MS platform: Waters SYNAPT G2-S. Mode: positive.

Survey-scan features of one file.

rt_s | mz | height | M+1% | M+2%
463 | 317.136 | 1.3e3 | - | -
463 | 447.235 | 1.2e3 | - | -
463 | 236.174 | 3.5e2 | - | -
463 | 305.175 | 3.0e2 | - | -
463 | 465.285 | 2.9e2 | - | -
463 | 357.203 | 1.9e2 | - | -
468 | 421.218 | 1.8e3 | - | -
468 | 293.173 | 5.1e2 | - | -
471 | 165.991 | 4.1e2 | - | -
471 | 215.890 | 3.3e2 | - | -
471 | 171.119 | 2.4e2 | - | -
476 | 251.164 | 8.8e2 | - | -
476 | 273.098 | 4.4e2 | - | -
476 | 337.198 | 2.9e2 | - | -
476 | 311.219 | 2.9e2 | - | -
476 | 279.192 | 2.8e2 | - | -
476 | 125.973 | 2.1e2 | - | -
476 | 136.113 | 2.1e2 | - | -
476 | 353.174 | 2.0e2 | - | -
476 | 229.155 | 1.9e2 | - | -
479 | 115.965 | 2.3e3 | - | -
479 | 249.183 | 1.3e3 | - | -
479 | 464.279 | 7.6e2 | - | -
479 | 235.168 | 6.8e2 | - | -
479 | 221.166 | 2.4e2 | - | -
479 | 245.097 | 1.9e2 | - | -
484 | 237.146 | 1.5e3 | - | -
484 | 149.060 | 8.0e2 | - | -
484 | 345.204 | 5.2e2 | - | -
484 | 156.040 | 2.6e2 | - | -
484 | 464.288 | 2.5e2 | - | -
484 | 138.972 | 1.8e2 | - | -
487 | 186.186 | 4.4e2 | - | -
487 | 247.168 | 3.0e2 | - | -
487 | 142.985 | 2.5e2 | - | -
487 | 305.209 | 2.5e2 | - | -
491 | 299.182 | 7.6e2 | - | -
491 | 259.170 | 3.3e2 | - | -
496 | 117.960 | 1.1e3 | - | -
496 | 339.251 | 6.7e2 | - | -
496 | 367.244 | 6.4e2 | - | -
496 | 286.310 | 4.3e2 | - | -
496 | 145.955 | 3.8e2 | - | -
496 | 302.080 | 2.9e2 | - | -
499 | 385.178 | 1.4e3 | 22 | -
499 | 271.188 | 1.1e3 | - | -
499 | 165.992 | 7.1e2 | - | -
499 | 259.166 | 6.3e2 | - | -
499 | 112.968 | 4.2e2 | - | -
499 | 321.203 | 3.1e2 | - | -
499 | 250.183 | 3.0e2 | - | -
499 | 621.272 | 2.2e2 | - | -
504 | 436.346 | 9.0e2 | - | -
504 | 101.965 | 4.0e2 | - | -
507 | 102.955 | 5.6e2 | - | -
507 | 182.962 | 2.8e2 | - | -
512 | 263.198 | 1.8e3 | - | -
512 | 235.168 | 7.7e2 | - | -
512 | 293.208 | 6.3e2 | - | -
512 | 235.206 | 4.4e2 | - | -
512 | 315.193 | 2.9e2 | - | -
515 | 282.279 | 1.6e3 | - | -
515 | 126.960 | 9.4e2 | - | -
515 | 100.511 | 8.3e2 | - | -
515 | 143.959 | 5.6e2 | - | -
515 | 140.995 | 4.7e2 | - | -
519 | 124.965 | 1.8e3 | - | -
519 | 379.244 | 1.0e3 | - | -
519 | 319.224 | 5.8e2 | - | -
519 | 383.309 | 4.3e2 | - | -
524 | 395.240 | 1.8e3 | - | -
524 | 401.288 | 1.5e3 | - | -
524 | 329.209 | 7.9e2 | - | -
524 | 625.361 | 7.1e2 | - | -
524 | 134.062 | 5.1e2 | - | -
524 | 245.100 | 3.6e2 | - | -
524 | 195.087 | 2.0e2 | - | -
527 | 279.193 | 1.4e3 | - | -
527 | 317.208 | 6.8e2 | - | -
527 | 239.090 | 4.2e2 | - | -
527 | 383.185 | 2.9e2 | - | -
527 | 133.931 | 2.3e2 | - | -
532 | 595.351 | 2.2e3 | - | -
532 | 133.064 | 1.6e3 | - | -
532 | 277.213 | 1.3e3 | - | -
535 | 537.300 | 1.6e3 | - | -
535 | 219.175 | 8.1e2 | - | -
535 | 485.289 | 7.9e2 | - | -
535 | 349.234 | 5.7e2 | - | -
535 | 638.383 | 4.7e2 | - | -
535 | 397.324 | 4.4e2 | - | -
535 | 132.056 | 4.3e2 | - | -
535 | 230.139 | 4.1e2 | - | -
540 | 728.460 | 1.4e3 | - | -
540 | 399.273 | 9.3e2 | - | -
540 | 133.975 | 4.4e2 | - | -
544 | 343.223 | 9.4e2 | - | -
544 | 321.242 | 5.8e2 | - | -
547 | 550.429 | 2.3e3 | 33 | -
547 | 347.197 | 1.6e3 | - | -
547 | 291.229 | 1.2e3 | - | -
547 | 345.236 | 8.2e2 | - | -
547 | 441.318 | 6.9e2 | - | -
547 | 177.114 | 3.6e2 | - | -
552 | 368.424 | 2.1e3 | - | -
552 | 557.093 | 6.1e2 | - | -
552 | 174.090 | 5.9e2 | - | -
552 | 134.068 | 4.2e2 | - | -
552 | 536.163 | 3.8e2 | - | -
555 | 315.229 | 2.0e3 | - | -
555 | 342.268 | 2.0e3 | - | -
555 | 350.257 | 7.2e2 | - | -
555 | 325.236 | 5.5e2 | - | -
555 | 371.163 | 3.1e2 | - | -
560 | 305.244 | 1.4e3 | - | -
560 | 423.270 | 5.8e2 | - | -
560 | 621.271 | 3.4e2 | - | -
560 | 300.885 | 2.2e2 | - | -
564 | 343.131 | 1.2e3 | - | -
564 | 445.292 | 1.1e3 | - | -
564 | 622.471 | 6.1e2 | - | -
564 | 362.763 | 4.4e2 | - | -
564 | 160.097 | 3.9e2 | - | -
568 | 187.126 | 1.3e3 | - | -
568 | 301.141 | 1.1e3 | - | -
568 | 355.244 | 1.0e3 | - | -
568 | 174.083 | 6.7e2 | - | -
568 | 359.105 | 6.7e2 | - | -
568 | 226.159 | 6.1e2 | - | -
568 | 620.441 | 4.5e2 | - | -
568 | 284.814 | 4.3e2 | - | -
568 | 185.890 | 3.9e2 | - | -
568 | 349.182 | 3.5e2 | - | -
568 | 333.334 | 3.4e2 | - | -
568 | 305.155 | 3.3e2 | - | -
568 | 243.883 | 3.2e2 | - | -
568 | 231.085 | 3.0e2 | - | -
568 | 405.261 | 2.5e2 | - | -
568 | 286.310 | 2.4e2 | - | -
572 | 373.232 | 1.7e3 | - | -
572 | 133.064 | 1.4e3 | - | -
572 | 114.067 | 1.3e3 | - | -
572 | 319.261 | 1.0e3 | - | -
572 | 575.415 | 7.2e2 | - | -
572 | 343.074 | 7.2e2 | - | -
572 | 258.821 | 5.1e2 | - | -
572 | 407.275 | 5.0e2 | - | -
572 | 242.848 | 4.7e2 | - | -
572 | 664.518 | 4.7e2 | - | -
572 | 442.298 | 4.5e2 | - | -
572 | 302.078 | 4.3e2 | - | -
572 | 251.125 | 3.8e2 | - | -
572 | 104.071 | 3.6e2 | - | -
572 | 162.113 | 2.9e2 | - | -
575 | 427.247 | 1.1e3 | 28 | -
575 | 467.297 | 1.1e3 | - | -
575 | 443.219 | 7.4e2 | - | -
575 | 379.113 | 7.3e2 | - | -
575 | 339.252 | 6.8e2 | - | -
575 | 329.229 | 5.4e2 | - | -
575 | 329.193 | 5.1e2 | - | -
575 | 391.282 | 3.9e2 | - | -
575 | 308.206 | 3.8e2 | - | -
575 | 221.163 | 3.6e2 | - | -
575 | 100.076 | 2.9e2 | - | -
575 | 283.263 | 2.6e2 | - | -
580 | 171.150 | 2.2e3 | - | -
580 | 282.279 | 1.9e3 | - | -
580 | 200.863 | 1.9e3 | - | -
580 | 425.286 | 1.1e3 | - | -
580 | 207.111 | 8.5e2 | - | -
580 | 353.209 | 7.3e2 | - | -
580 | 333.275 | 5.7e2 | - | -
580 | 152.022 | 5.4e2 | - | -
580 | 151.097 | 5.1e2 | - | -
580 | 187.093 | 4.8e2 | - | -
580 | 120.081 | 4.4e2 | - | -
580 | 280.096 | 3.9e2 | - | -
580 | 114.092 | 3.9e2 | - | -
580 | 455.279 | 3.8e2 | - | -
580 | 164.930 | 3.8e2 | - | -
580 | 339.158 | 3.4e2 | - | -
580 | 376.218 | 3.1e2 | - | -
580 | 703.544 | 2.9e2 | - | -
584 | 609.361 | 9.3e2 | - | -
584 | 268.850 | 8.6e2 | - | -
584 | 220.112 | 7.7e2 | - | -
584 | 136.049 | 6.1e2 | - | -
584 | 247.167 | 5.7e2 | - | -
584 | 201.864 | 4.7e2 | - | -
584 | 137.072 | 4.6e2 | - | -
584 | 354.284 | 4.6e2 | - | -
584 | 610.181 | 3.8e2 | - | -
584 | 404.824 | 3.1e2 | - | -
589 | 337.105 | 1.4e3 | - | -
589 | 481.313 | 1.2e3 | - | -
589 | 239.089 | 9.2e2 | - | -
589 | 145.106 | 5.9e2 | - | -
589 | 121.040 | 4.3e2 | - | -
589 | 333.152 | 4.2e2 | - | -
